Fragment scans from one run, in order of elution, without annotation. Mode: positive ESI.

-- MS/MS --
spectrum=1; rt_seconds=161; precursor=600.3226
159.080 <7.0>
179.056 <6.2>
187.071 <7.6>
204.079 <7.5>
231.099 <5.5>
249.112 <100.0>
250.116 <18.7>
251.125 <7.8>
267.123 <47.9>
268.127 <7.8>

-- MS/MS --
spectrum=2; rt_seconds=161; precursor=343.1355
105.034 <45.7>
140.046 <10.8>
163.076 <100.0>
164.078 <14.3>
181.050 <95.8>
182.050 <44.4>
199.060 <11.1>
325.092 <21.9>
326.096 <11.1>
341.191 <25.4>

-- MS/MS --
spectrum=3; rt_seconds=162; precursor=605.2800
249.111 <96.8>
261.104 <58.7>
263.131 <66.7>
265.144 <68.2>
323.137 <60.3>
337.107 <100.0>
365.130 <71.5>
405.187 <93.6>
602.706 <57.2>
603.179 <60.3>

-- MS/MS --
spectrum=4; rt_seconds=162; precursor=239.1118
105.034 <33.6>
121.066 <30.3>
121.102 <35.2>
163.075 <100.0>
179.102 <31.1>
181.123 <36.9>
189.087 <44.3>
219.102 <82.0>
220.104 <26.2>
237.109 <41.0>

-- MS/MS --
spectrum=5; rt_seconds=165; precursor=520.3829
133.085 <22.8>
177.113 <17.9>
221.137 <13.3>
222.144 <8.3>
265.163 <10.5>
281.135 <20.0>
309.188 <10.3>
503.305 <100.0>
504.305 <22.3>
517.942 <7.2>

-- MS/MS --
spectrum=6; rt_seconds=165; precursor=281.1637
93.070 <78.0>
137.137 <65.8>
165.017 <65.8>
167.068 <80.5>
181.083 <78.0>
181.126 <68.3>
183.109 <68.3>
245.141 <63.4>
263.133 <100.0>
265.144 <85.3>

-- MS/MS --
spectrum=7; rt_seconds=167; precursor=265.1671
119.085 <50.0>
161.096 <48.6>
181.082 <55.7>
206.974 <47.1>
207.106 <55.7>
245.080 <48.6>
247.138 <54.3>
249.111 <100.0>
249.144 <65.7>
263.128 <90.0>

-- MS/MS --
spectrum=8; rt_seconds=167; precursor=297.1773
123.081 <39.6>
153.090 <28.3>
165.069 <29.2>
209.125 <30.2>
237.089 <30.2>
261.129 <53.8>
279.140 <82.1>
281.108 <30.2>
295.115 <53.8>
295.154 <100.0>

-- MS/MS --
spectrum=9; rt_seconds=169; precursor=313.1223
99.044 <11.8>
105.034 <38.1>
108.021 <13.2>
149.059 <75.3>
150.061 <20.8>
151.039 <100.0>
152.043 <9.9>
279.134 <12.7>
295.083 <27.0>
297.085 <10.2>

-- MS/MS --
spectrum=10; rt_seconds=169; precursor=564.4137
133.086 <13.8>
177.112 <18.0>
221.139 <10.4>
249.107 <11.9>
265.151 <10.1>
307.150 <10.1>
337.101 <15.3>
503.300 <12.3>
547.331 <100.0>
548.338 <18.0>

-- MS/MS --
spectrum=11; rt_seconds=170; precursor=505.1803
135.076 <74.5>
181.052 <61.8>
191.143 <70.9>
209.154 <89.0>
211.126 <83.6>
246.170 <74.5>
261.115 <54.5>
265.139 <100.0>
290.059 <67.2>
503.159 <74.5>

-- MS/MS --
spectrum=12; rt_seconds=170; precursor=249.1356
115.053 <53.8>
128.063 <100.0>
131.049 <40.3>
141.070 <46.2>
159.080 <50.4>
187.075 <97.5>
189.091 <62.2>
199.076 <38.7>
221.115 <37.8>
233.081 <82.4>

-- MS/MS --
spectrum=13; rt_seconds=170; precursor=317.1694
105.034 <47.7>
137.061 <25.2>
149.059 <100.0>
150.064 <14.0>
151.039 <29.3>
151.076 <21.4>
175.076 <18.1>
271.099 <32.1>
273.112 <29.1>
299.127 <14.0>

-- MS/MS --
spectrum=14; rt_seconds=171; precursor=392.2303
131.050 <8.4>
160.062 <19.5>
172.060 <14.6>
173.068 <8.8>
189.063 <10.0>
253.084 <8.6>
260.150 <100.0>
261.148 <20.9>
337.108 <9.1>
375.150 <9.3>

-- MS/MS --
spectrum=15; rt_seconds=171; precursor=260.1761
119.035 <29.1>
125.095 <35.1>
160.062 <100.0>
161.058 <35.8>
173.068 <26.9>
189.058 <27.6>
207.135 <40.3>
225.144 <30.6>
227.128 <35.1>
245.136 <90.2>

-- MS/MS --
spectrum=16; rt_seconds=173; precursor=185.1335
123.044 <69.4>
133.061 <100.0>
139.104 <40.3>
142.067 <66.1>
157.112 <42.0>
160.080 <48.4>
161.077 <43.6>
164.043 <45.2>
165.090 <59.7>
183.200 <42.0>

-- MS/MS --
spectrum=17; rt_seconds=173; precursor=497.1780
151.042 <14.0>
153.054 <17.5>
181.049 <100.0>
182.048 <15.2>
199.061 <31.3>
267.152 <19.6>
325.093 <15.5>
337.104 <48.5>
343.104 <21.4>
495.179 <44.7>

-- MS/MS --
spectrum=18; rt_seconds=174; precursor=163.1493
89.060 <4.2>
101.096 <27.0>
102.096 <4.4>
105.035 <7.4>
105.065 <2.1>
106.040 <2.5>
107.070 <100.0>
108.074 <4.9>
131.049 <6.8>
145.018 <2.4>

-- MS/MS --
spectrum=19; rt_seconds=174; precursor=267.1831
115.052 <52.3>
121.071 <46.2>
127.077 <47.7>
156.069 <41.6>
174.114 <44.6>
182.107 <41.6>
233.111 <61.5>
249.114 <90.8>
251.161 <56.9>
265.140 <100.0>

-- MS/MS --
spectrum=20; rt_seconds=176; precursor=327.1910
107.070 <35.4>
108.074 <6.3>
137.059 <15.7>
151.073 <4.4>
163.075 <11.9>
163.132 <100.0>
164.138 <11.4>
295.133 <6.1>
296.135 <4.8>
325.196 <3.4>

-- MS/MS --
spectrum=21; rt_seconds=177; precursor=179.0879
107.049 <20.2>
107.071 <75.8>
119.050 <31.8>
133.064 <23.8>
147.043 <100.0>
148.044 <13.9>
161.059 <53.0>
162.061 <14.2>
163.133 <97.7>
164.134 <14.2>

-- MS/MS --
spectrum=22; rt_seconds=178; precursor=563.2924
191.038 <19.7>
209.049 <100.0>
210.048 <19.2>
227.059 <82.2>
245.068 <56.6>
261.044 <18.2>
263.080 <27.1>
267.155 <28.6>
301.096 <43.3>
319.108 <38.4>

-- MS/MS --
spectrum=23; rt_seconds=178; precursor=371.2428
105.068 <17.3>
122.072 <35.5>
133.101 <100.0>
135.080 <21.6>
137.097 <46.9>
191.144 <86.7>
192.144 <25.6>
209.155 <60.2>
210.159 <18.3>
369.222 <28.6>

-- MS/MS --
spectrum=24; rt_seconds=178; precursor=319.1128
106.033 <9.2>
123.045 <17.5>
147.044 <36.8>
165.021 <32.5>
165.054 <17.8>
167.034 <100.0>
168.037 <11.5>
195.094 <7.8>
197.043 <10.9>
230.202 <8.6>

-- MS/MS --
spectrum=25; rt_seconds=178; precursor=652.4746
133.088 <21.1>
159.034 <13.5>
179.039 <19.7>
185.100 <13.0>
337.104 <100.0>
338.108 <25.0>
596.352 <13.5>
635.386 <91.3>
636.392 <42.3>
650.216 <13.5>

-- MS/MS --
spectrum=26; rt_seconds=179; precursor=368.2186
120.053 <5.7>
136.050 <5.8>
148.051 <15.3>
149.059 <11.8>
185.114 <5.1>
207.100 <6.0>
218.128 <27.3>
236.140 <100.0>
237.143 <9.0>
366.138 <15.2>

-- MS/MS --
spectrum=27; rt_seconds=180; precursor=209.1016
121.064 <10.0>
131.048 <8.1>
145.029 <22.5>
147.044 <8.0>
149.059 <25.0>
153.053 <9.5>
177.055 <100.0>
178.057 <13.7>
181.086 <15.4>
191.070 <42.5>

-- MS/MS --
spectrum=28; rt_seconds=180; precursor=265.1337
115.054 <38.2>
155.063 <22.4>
173.060 <99.3>
174.062 <21.9>
190.063 <32.4>
203.071 <24.0>
205.086 <100.0>
209.116 <38.5>
217.087 <48.3>
249.146 <22.4>

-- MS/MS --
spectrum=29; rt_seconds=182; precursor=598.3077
145.063 <13.3>
167.069 <24.6>
173.062 <18.7>
190.061 <13.1>
205.085 <58.7>
235.096 <32.1>
265.107 <100.0>
266.111 <12.3>
401.158 <24.9>
402.165 <14.4>

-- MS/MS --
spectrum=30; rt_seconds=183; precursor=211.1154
105.068 <30.6>
107.085 <35.4>
121.066 <30.6>
125.061 <35.4>
149.059 <100.0>
151.041 <26.4>
167.070 <61.1>
177.055 <44.4>
181.086 <27.1>
209.079 <27.1>

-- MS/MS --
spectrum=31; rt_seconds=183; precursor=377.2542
97.102 <4.5>
107.086 <4.1>
125.096 <15.2>
126.101 <2.1>
135.081 <2.1>
153.092 <3.3>
171.102 <100.0>
172.105 <7.8>
189.112 <71.5>
190.116 <8.1>

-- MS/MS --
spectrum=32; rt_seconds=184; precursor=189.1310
97.101 <16.3>
107.085 <13.5>
125.096 <100.0>
126.100 <8.9>
133.101 <7.5>
135.082 <6.7>
143.106 <11.9>
153.091 <5.1>
171.101 <58.7>
172.106 <6.3>

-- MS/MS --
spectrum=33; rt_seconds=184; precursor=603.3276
167.070 <17.2>
209.049 <27.6>
211.093 <16.1>
227.059 <23.0>
245.070 <29.0>
307.149 <22.4>
365.141 <14.4>
415.163 <100.0>
416.166 <25.9>
417.185 <19.5>

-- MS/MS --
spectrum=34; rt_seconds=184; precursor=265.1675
115.055 <15.5>
145.063 <19.1>
161.099 <12.2>
173.058 <16.1>
191.105 <17.3>
205.085 <32.7>
209.116 <100.0>
249.112 <17.0>
249.149 <25.9>
263.127 <22.0>

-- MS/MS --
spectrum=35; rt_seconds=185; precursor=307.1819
121.043 <41.8>
137.070 <38.8>
141.067 <35.8>
152.059 <49.3>
215.099 <40.3>
232.068 <37.3>
266.086 <40.3>
289.176 <38.8>
305.136 <100.0>
305.296 <37.3>

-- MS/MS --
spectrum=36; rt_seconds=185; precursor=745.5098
135.112 <13.0>
193.157 <18.9>
211.169 <100.0>
212.175 <14.7>
336.098 <16.4>
373.220 <37.4>
407.197 <16.4>
461.164 <13.9>
610.046 <13.4>
742.379 <14.3>

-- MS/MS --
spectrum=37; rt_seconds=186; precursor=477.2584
107.049 <100.0>
121.064 <30.2>
137.058 <71.6>
149.060 <39.6>
187.111 <32.3>
281.154 <70.2>
282.157 <36.8>
331.152 <71.2>
343.153 <43.8>
367.151 <35.8>

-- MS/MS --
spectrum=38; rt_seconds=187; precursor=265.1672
191.047 <23.8>
207.136 <25.0>
209.118 <100.0>
213.120 <23.2>
217.048 <26.8>
218.065 <36.0>
229.143 <33.5>
231.139 <24.4>
249.113 <25.0>
249.146 <32.9>

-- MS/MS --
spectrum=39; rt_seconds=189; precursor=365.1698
92.056 <62.5>
109.100 <62.5>
164.078 <100.0>
191.143 <62.5>
207.093 <65.0>
215.164 <62.5>
234.126 <67.5>
253.137 <62.5>
322.892 <67.5>
342.768 <67.5>

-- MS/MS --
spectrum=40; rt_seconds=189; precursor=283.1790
97.067 <31.1>
107.051 <47.8>
107.085 <28.9>
159.067 <30.0>
163.112 <46.7>
165.066 <38.9>
247.172 <28.9>
249.191 <30.0>
253.085 <100.0>
267.115 <28.9>

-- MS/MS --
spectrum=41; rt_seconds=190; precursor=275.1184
95.060 <8.8>
107.049 <21.8>
131.077 <7.6>
150.129 <9.7>
162.105 <10.9>
201.091 <7.4>
231.054 <8.1>
232.181 <100.0>
233.181 <14.4>
267.091 <15.3>

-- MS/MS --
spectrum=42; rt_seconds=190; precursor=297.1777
103.054 <5.0>
105.070 <20.2>
107.049 <47.9>
108.056 <3.0>
133.065 <100.0>
134.068 <8.1>
177.090 <6.4>
191.107 <10.7>
192.106 <4.5>
267.082 <3.2>

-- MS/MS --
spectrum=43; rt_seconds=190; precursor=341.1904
105.033 <70.0>
133.063 <17.8>
149.058 <14.1>
162.098 <12.7>
163.075 <100.0>
173.043 <13.1>
199.057 <13.6>
267.090 <17.8>
325.092 <17.4>
339.177 <24.9>

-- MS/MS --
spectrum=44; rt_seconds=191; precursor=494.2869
107.049 <78.1>
108.052 <14.8>
133.064 <59.4>
149.060 <19.7>
165.090 <13.5>
247.064 <19.4>
297.147 <100.0>
298.150 <24.7>
315.158 <82.1>
316.163 <13.4>

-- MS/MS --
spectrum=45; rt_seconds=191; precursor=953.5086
107.049 <41.5>
108.056 <7.0>
133.066 <34.4>
167.067 <6.1>
191.107 <7.0>
297.147 <34.9>
298.148 <13.2>
315.157 <100.0>
316.161 <32.5>
317.167 <7.1>

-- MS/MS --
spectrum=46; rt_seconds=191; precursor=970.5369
107.049 <60.1>
133.065 <33.0>
315.159 <100.0>
316.160 <32.6>
494.239 <69.0>
495.245 <23.3>
496.183 <26.9>
499.194 <88.0>
500.197 <26.3>
734.284 <29.3>

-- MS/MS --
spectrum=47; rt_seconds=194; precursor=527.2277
110.036 <7.2>
125.058 <9.4>
153.055 <19.4>
181.050 <100.0>
182.054 <15.5>
185.080 <21.9>
199.060 <13.0>
325.090 <8.0>
343.105 <20.6>
344.108 <7.4>

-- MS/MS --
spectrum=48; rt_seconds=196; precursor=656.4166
181.048 <100.0>
182.052 <18.4>
186.129 <19.3>
199.062 <28.5>
265.139 <17.5>
313.097 <15.3>
329.101 <22.4>
343.102 <34.6>
344.105 <24.1>
599.366 <18.0>

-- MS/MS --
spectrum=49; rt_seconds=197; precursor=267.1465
137.056 <42.7>
145.098 <36.5>
177.137 <35.4>
191.104 <56.3>
205.129 <33.3>
227.032 <54.2>
233.156 <35.4>
247.137 <50.0>
249.146 <56.3>
265.141 <100.0>

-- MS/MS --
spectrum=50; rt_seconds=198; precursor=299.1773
105.033 <43.0>
133.098 <47.7>
179.106 <54.7>
205.122 <50.0>
247.131 <44.2>
257.246 <67.5>
265.140 <100.0>
279.159 <46.5>
281.170 <45.3>
283.148 <97.7>

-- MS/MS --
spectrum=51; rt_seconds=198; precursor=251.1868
109.065 <34.9>
119.084 <34.9>
127.079 <37.9>
135.075 <45.5>
162.050 <39.4>
180.077 <42.4>
182.104 <37.9>
217.015 <37.9>
232.074 <36.4>
249.143 <100.0>

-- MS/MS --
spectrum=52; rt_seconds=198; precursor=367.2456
167.068 <9.5>
185.111 <8.8>
195.105 <8.3>
251.123 <45.5>
293.132 <9.7>
295.082 <9.5>
309.166 <22.5>
349.165 <9.5>
365.134 <100.0>
365.195 <18.9>

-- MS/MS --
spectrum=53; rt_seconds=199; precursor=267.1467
113.058 <36.8>
125.065 <36.8>
142.057 <38.2>
151.148 <38.2>
153.080 <39.7>
171.066 <41.2>
181.087 <82.4>
210.104 <38.2>
249.149 <48.5>
265.140 <100.0>

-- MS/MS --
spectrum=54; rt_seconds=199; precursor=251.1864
125.093 <65.0>
137.095 <97.5>
164.114 <65.0>
197.060 <72.5>
210.122 <65.0>
217.120 <89.9>
220.086 <65.0>
242.118 <65.0>
249.110 <100.0>
249.146 <87.5>

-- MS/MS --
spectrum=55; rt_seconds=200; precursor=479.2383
137.059 <7.9>
151.040 <100.0>
152.040 <12.7>
169.049 <23.1>
253.071 <10.9>
267.159 <7.2>
313.093 <26.2>
314.090 <11.1>
459.219 <7.6>
477.236 <8.5>

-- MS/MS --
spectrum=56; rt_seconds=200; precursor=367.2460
119.088 <5.9>
208.113 <6.8>
251.124 <35.8>
291.155 <8.1>
309.167 <13.4>
310.166 <8.1>
347.179 <8.1>
349.204 <6.4>
365.136 <100.0>
365.187 <20.2>

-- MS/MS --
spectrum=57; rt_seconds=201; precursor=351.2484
109.063 <67.2>
151.102 <44.8>
195.022 <40.3>
235.093 <76.1>
277.098 <53.7>
307.150 <40.3>
320.154 <41.8>
330.045 <41.8>
349.161 <74.6>
349.197 <100.0>

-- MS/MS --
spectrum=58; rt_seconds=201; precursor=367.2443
124.049 <9.1>
137.098 <5.8>
239.123 <8.3>
251.085 <6.7>
251.125 <37.7>
293.133 <7.9>
309.167 <24.4>
331.191 <8.9>
365.135 <100.0>
365.193 <31.9>

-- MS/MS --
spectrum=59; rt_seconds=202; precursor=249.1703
127.083 <68.3>
128.065 <80.5>
137.095 <92.7>
175.107 <63.4>
187.080 <73.2>
201.083 <80.5>
213.160 <65.8>
220.102 <100.0>
233.117 <87.8>
239.046 <68.3>

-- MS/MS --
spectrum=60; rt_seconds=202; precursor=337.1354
127.050 <8.9>
133.083 <8.9>
135.084 <9.3>
155.107 <13.2>
259.168 <9.6>
303.153 <13.9>
317.240 <11.4>
321.204 <9.3>
335.182 <100.0>
335.416 <10.0>

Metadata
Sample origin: Homo sapiens
MS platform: maXis
Study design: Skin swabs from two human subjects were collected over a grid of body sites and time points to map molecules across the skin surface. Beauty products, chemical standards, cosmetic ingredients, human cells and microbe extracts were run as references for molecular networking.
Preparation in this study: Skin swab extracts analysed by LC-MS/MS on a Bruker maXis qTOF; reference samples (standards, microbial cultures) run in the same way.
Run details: material: skin swab
Dataset: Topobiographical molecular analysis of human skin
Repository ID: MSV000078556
